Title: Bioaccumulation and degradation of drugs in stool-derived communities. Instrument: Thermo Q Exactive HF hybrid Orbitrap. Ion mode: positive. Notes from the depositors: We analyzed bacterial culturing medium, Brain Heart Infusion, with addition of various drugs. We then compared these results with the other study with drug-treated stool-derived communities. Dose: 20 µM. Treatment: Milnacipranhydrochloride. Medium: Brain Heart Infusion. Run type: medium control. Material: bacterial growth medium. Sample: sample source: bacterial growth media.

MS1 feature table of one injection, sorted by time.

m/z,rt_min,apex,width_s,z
270.156,2.37,1.4e6,3,-
631.345,2.37,1.2e6,2,-
626.307,2.37,8.1e5,3,-
719.873,2.37,6.3e5,2,-
313.128,2.37,3.8e6,2,-
320.164,2.37,3.4e6,2,-
839.448,2.37,2.0e6,2,-
87.094,2.37,1.9e6,2,-
358.120,2.37,1.9e6,2,-
318.202,2.37,1.7e6,4,-
130.087,2.37,1.5e6,3,-
479.298,2.37,1.1e6,2,-
204.123,2.37,1.1e6,2,-
751.366,2.37,8.8e5,2,-
80.050,2.37,8.1e5,2,-
876.402,2.37,7.4e5,2,-
202.123,2.37,7.0e5,2,-
102.092,2.37,6.9e5,2,-
326.208,2.38,2.9e6,4,-
275.171,2.38,2.6e6,2,-
346.234,2.38,2.1e6,3,1
617.330,2.38,2.0e6,2,-
591.254,2.38,1.3e6,2,-
547.297,2.38,1.2e6,4,-
859.397,2.38,1.0e6,3,-
539.319,2.38,8.4e5,2,-
329.182,2.39,4.0e6,2,-
249.127,2.39,4.0e6,3,-
553.298,2.39,2.8e6,3,-
118.449,2.39,3.4e6,1,-
821.440,2.39,2.6e6,3,-
117.726,2.39,2.4e6,2,-
257.147,2.40,3.3e6,2,-
443.287,2.40,3.0e6,2,-
236.163,2.40,1.8e6,2,-
104.916,2.40,9.6e5,2,-
255.134,2.41,1.0e6,2,-
198.124,2.41,8.8e5,3,-
292.166,2.41,3.8e6,2,-
302.522,2.41,3.0e6,3,-
405.271,2.41,2.3e6,2,-
140.068,2.41,2.2e6,3,-
97.076,2.41,2.2e6,2,-
527.319,2.41,1.6e6,2,-
62.061,2.42,4.4e6,2,-
326.148,2.42,2.9e6,2,-
70.066,2.42,2.8e6,2,-
614.306,2.42,1.6e6,5,-
300.192,2.42,1.6e6,2,-
371.193,2.42,1.4e6,2,-
64.039,2.42,8.7e5,2,-
208.181,2.43,4.5e6,2,-
600.247,2.43,3.5e6,2,-
805.392,2.43,2.5e6,2,-
673.295,2.43,2.3e6,2,-
64.038,2.43,1.1e6,2,-
399.260,2.43,8.2e5,2,-
81.150,2.43,7.4e5,2,-
224.139,2.43,1.8e6,2,-
450.245,2.43,1.7e6,2,-
389.239,2.43,1.6e6,2,-
243.109,2.43,1.6e6,2,-
876.401,2.43,1.4e6,2,-
510.329,2.43,1.3e6,3,-
419.727,2.43,1.3e6,2,-
100.076,2.43,1.2e6,4,-
145.097,2.43,1.2e6,2,-
486.292,2.43,1.1e6,2,-
151.055,2.43,9.3e5,2,-
366.202,2.43,8.9e5,2,-
166.053,2.43,8.1e5,3,-
380.193,2.43,6.4e5,2,-
274.140,2.43,3.6e5,2,-
102.055,2.44,4.7e6,2,-
151.058,2.44,3.6e6,2,-
747.338,2.44,2.9e6,2,1
276.134,2.44,2.6e6,2,-
553.335,2.44,2.1e6,3,-
417.213,2.44,2.0e6,3,1
242.113,2.44,1.9e6,2,-
146.081,2.44,1.9e6,2,-
518.265,2.44,1.8e6,2,-
554.333,2.44,1.5e6,2,-
254.161,2.44,1.4e6,2,-
87.027,2.44,1.1e6,2,-
61.011,2.44,1.1e6,2,-
610.356,2.44,1.0e6,2,-
357.177,2.44,1.0e6,4,-
157.102,2.44,9.9e5,2,-
148.043,2.44,9.6e5,3,-
473.298,2.44,8.4e5,2,-
112.103,2.44,7.2e5,2,-
241.155,2.44,7.1e5,3,-
134.031,2.44,5.8e5,2,-
657.246,2.44,5.6e5,2,-
815.458,2.44,5.4e5,2,-
403.255,2.44,5.3e5,2,-
435.225,2.44,4.3e5,2,-
359.193,2.44,4.1e5,2,-
186.149,2.44,3.8e5,3,-
297.155,2.44,3.8e5,2,-
195.161,2.45,3.1e6,2,-
796.364,2.45,2.3e6,2,1
221.092,2.45,2.2e6,2,-
141.082,2.45,1.6e6,2,-
306.147,2.45,1.5e6,2,-
126.103,2.45,1.3e6,2,-
401.287,2.45,9.5e5,2,-
382.245,2.45,7.6e5,2,-
200.165,2.45,7.3e5,5,-
314.208,2.45,7.3e5,2,-
795.424,2.45,6.8e5,2,-
364.189,2.45,5.9e5,2,-
447.227,2.45,5.9e5,3,-
442.267,2.45,5.5e5,2,-
407.228,2.45,4.4e5,4,-
368.229,2.45,4.2e5,3,-
316.223,2.45,4.1e5,1,-
205.097,2.45,3.8e5,2,-
126.055,2.45,3.6e5,5,-
513.284,2.45,5.6e5,2,-
444.282,2.45,5.2e5,2,-
375.212,2.45,4.6e5,2,-
84.266,2.45,4.6e5,2,-
141.001,2.45,4.3e5,4,-
675.419,2.45,3.8e5,2,-
706.322,2.45,3.7e5,2,-
360.213,2.45,3.7e5,2,-
215.103,2.45,3.5e5,3,-
329.128,2.45,3.5e5,2,-
72.488,2.46,2.6e6,2,-
157.097,2.46,1.7e6,2,-
274.176,2.46,1.6e6,2,-
72.489,2.46,1.5e6,2,-
155.081,2.46,1.4e6,2,-
163.098,2.46,1.1e6,2,-
326.705,2.46,1.0e6,2,-
163.102,2.46,8.2e5,2,-
217.118,2.46,7.4e5,3,-
72.600,2.46,7.4e5,2,-
350.173,2.46,5.6e5,2,-
710.456,2.46,5.2e5,2,-
440.250,2.46,4.8e5,2,-
244.129,2.46,4.3e5,2,-
377.192,2.46,4.0e5,3,-
378.202,2.47,3.8e6,3,1
86.060,2.47,2.1e6,2,-
472.277,2.47,2.0e6,2,1
330.203,2.47,2.0e6,2,1
270.156,2.47,1.7e6,5,-
652.904,2.47,1.4e6,2,-
449.239,2.47,1.3e6,2,-
357.213,2.47,1.3e6,3,-
429.271,2.47,1.1e6,5,-
698.408,2.47,1.1e6,3,1
103.087,2.47,1.1e6,2,-
84.081,2.47,1.0e6,5,-
470.297,2.47,1.0e6,4,1
158.081,2.47,9.4e5,2,-
289.139,2.47,9.2e5,3,-
365.192,2.47,9.2e5,3,-
359.229,2.47,7.8e5,4,-
201.123,2.47,7.8e5,3,-
415.255,2.47,7.6e5,3,-
263.171,2.47,6.3e5,2,-
391.208,2.47,5.8e5,2,-
147.089,2.47,5.3e5,2,-
525.304,2.47,4.5e5,2,-
226.082,2.47,4.4e5,3,-
238.107,2.47,4.3e5,2,-
182.985,2.47,4.2e5,2,-
797.483,2.47,4.2e5,2,-
288.679,2.47,4.1e5,2,-
229.118,2.47,4.1e5,2,-
300.202,2.47,3.7e5,2,-
708.430,2.47,3.6e5,2,-
851.535,2.47,3.6e5,2,-
411.260,2.47,3.8e6,3,1
286.176,2.47,3.7e6,2,1
181.097,2.47,2.9e6,2,-
130.086,2.47,2.8e6,2,-
546.292,2.47,1.7e6,2,1
245.150,2.47,1.6e6,2,-
367.150,2.47,1.3e6,2,-
262.119,2.47,1.3e6,2,-
373.245,2.47,1.3e6,4,-
218.102,2.47,9.7e5,2,-
620.273,2.47,7.1e5,2,-
302.208,2.47,5.8e5,3,-
540.309,2.47,5.6e5,2,2
723.440,2.47,5.1e5,2,-
176.092,2.47,4.9e5,2,-
118.597,2.47,4.7e5,2,-
130.050,2.47,3.9e5,3,-
402.235,2.47,3.9e5,2,-
484.241,2.47,3.9e5,2,-
312.192,2.47,3.8e5,3,-
659.340,2.48,3.4e6,2,1
780.390,2.48,3.3e6,2,1
686.399,2.48,3.2e6,2,1
